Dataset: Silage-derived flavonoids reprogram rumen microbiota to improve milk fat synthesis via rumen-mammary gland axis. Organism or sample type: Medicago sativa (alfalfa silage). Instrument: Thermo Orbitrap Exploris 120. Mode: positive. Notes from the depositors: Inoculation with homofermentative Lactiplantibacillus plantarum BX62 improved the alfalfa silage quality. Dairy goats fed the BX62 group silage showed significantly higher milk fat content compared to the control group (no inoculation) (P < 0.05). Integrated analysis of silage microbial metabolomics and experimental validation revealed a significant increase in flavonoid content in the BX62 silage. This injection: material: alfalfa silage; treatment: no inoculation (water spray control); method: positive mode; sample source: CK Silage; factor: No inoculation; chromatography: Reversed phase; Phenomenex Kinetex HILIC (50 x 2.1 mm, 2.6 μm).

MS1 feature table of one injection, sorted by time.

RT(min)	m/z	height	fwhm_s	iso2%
3.60	519.3070	3.1e6	3	-
3.60	476.3373	2.0e6	4	-
3.60	456.3323	1.9e6	5	-
3.61	317.0654	8.9e6	5	-
3.61	538.2282	6.7e6	3	-
3.61	543.1835	6.7e6	3	-
3.61	197.1170	1.5e6	5	-
3.61	297.1308	1.5e6	3	-
3.61	257.1282	1.4e6	4	-
3.61	559.1577	1.4e6	3	-
3.62	364.2150	6.0e6	2	-
3.62	829.4578	2.2e6	3	-
3.62	179.1428	1.6e6	3	-
3.62	143.1429	1.3e6	2	-
3.62	851.4397	1.3e6	3	-
3.62	297.1670	8.4e6	3	-
3.62	287.2367	3.9e6	5	-
3.62	843.4366	3.7e6	3	-
3.62	293.1724	2.8e6	6	-
3.62	392.2285	2.7e6	3	-
3.62	865.4185	1.8e6	3	-
3.63	219.1741	9.7e6	3	-
3.63	201.1635	2.7e6	5	-
3.63	392.2794	2.0e6	7	-
3.63	377.2299	1.9e6	10	-
3.63	257.1740	1.7e6	5	-
3.63	235.2055	1.3e6	3	-
3.63	225.1094	1.2e6	3	-
3.63	305.2472	8.9e6	5	-
3.63	293.1511	6.8e6	3	-
3.63	237.1846	6.3e6	3	-
3.63	301.1063	3.7e6	3	-
3.63	379.2240	2.2e6	3	-
3.63	167.1427	1.9e6	3	-
3.63	328.2203	1.4e6	7	-
3.64	365.1723	4.9e6	5	-
3.64	515.3121	1.7e6	8	-
3.64	320.1252	1.5e6	3	-
3.65	337.1985	2.8e6	13	-
3.65	313.1988	1.6e6	3	-
3.65	339.2148	1.6e6	7	-
3.65	426.2846	1.3e6	5	-
3.66	330.2637	6.9e6	5	-
3.66	281.1722	6.5e6	4	-
3.66	390.2495	3.3e6	3	-
3.66	249.1096	2.4e6	3	-
3.66	390.2640	2.2e6	3	-
3.66	223.1689	2.1e6	5	-
3.66	375.2200	1.7e6	5	-
3.67	85.0758	9.3e6	2	-
3.67	430.2257	7.7e6	3	-
3.67	381.2248	4.5e6	7	-
3.67	424.2118	3.6e6	3	-
3.67	397.2009	2.4e6	5	-
3.67	424.2845	2.3e6	4	-
3.67	819.4501	1.8e6	3	-
3.67	76.0392	1.7e6	1	-
3.67	351.1778	1.5e6	6	-
3.67	325.2357	1.4e6	5	-
3.67	497.3009	1.3e6	5	-
3.67	347.1826	1.0e7	5	-
3.67	203.1040	8.8e6	2	-
3.67	414.2308	4.5e6	5	-
3.67	295.1514	3.7e6	9	-
3.67	269.0445	2.7e6	3	-
3.67	380.2043	2.1e6	3	-
3.67	425.2510	1.7e6	6	-
3.67	434.0902	1.2e6	3	-
3.68	175.1479	4.8e6	8	-
3.68	383.2414	2.2e6	5	-
3.68	423.0685	1.9e6	3	-
3.68	204.1381	1.9e6	3	-
3.68	358.2223	1.8e6	4	-
3.68	308.1936	1.4e6	4	-
3.68	476.3019	1.3e6	3	-
3.69	348.2749	5.8e6	5	-
3.69	216.1009	3.1e6	3	-
3.69	470.3477	2.6e6	5	-
3.69	418.1136	1.4e6	3	-
3.69	797.4681	1.4e6	3	-
3.69	291.1568	1.4e6	3	-
3.69	406.3525	8.7e6	3	-
3.69	946.4984	1.5e6	3	-
3.69	321.0729	1.4e6	3	-
3.70	981.5023	4.3e6	3	17
3.70	813.4628	6.0e6	3	19
3.70	283.0598	5.2e6	3	-
3.70	495.1285	3.6e6	3	-
3.70	439.3568	1.9e6	4	-
3.71	378.2498	5.3e6	3	-
3.71	257.0808	3.8e6	3	-
3.71	460.2551	3.6e6	6	-
3.71	406.2954	1.5e6	3	-
3.72	353.2195	5.1e6	2	-
3.72	328.2480	4.7e6	4	-
3.72	335.2581	3.1e6	4	-
3.72	352.2461	2.4e6	4	-
3.72	603.4256	2.1e6	3	-
3.72	173.1170	2.0e6	3	-
3.72	392.2065	1.8e6	3	-
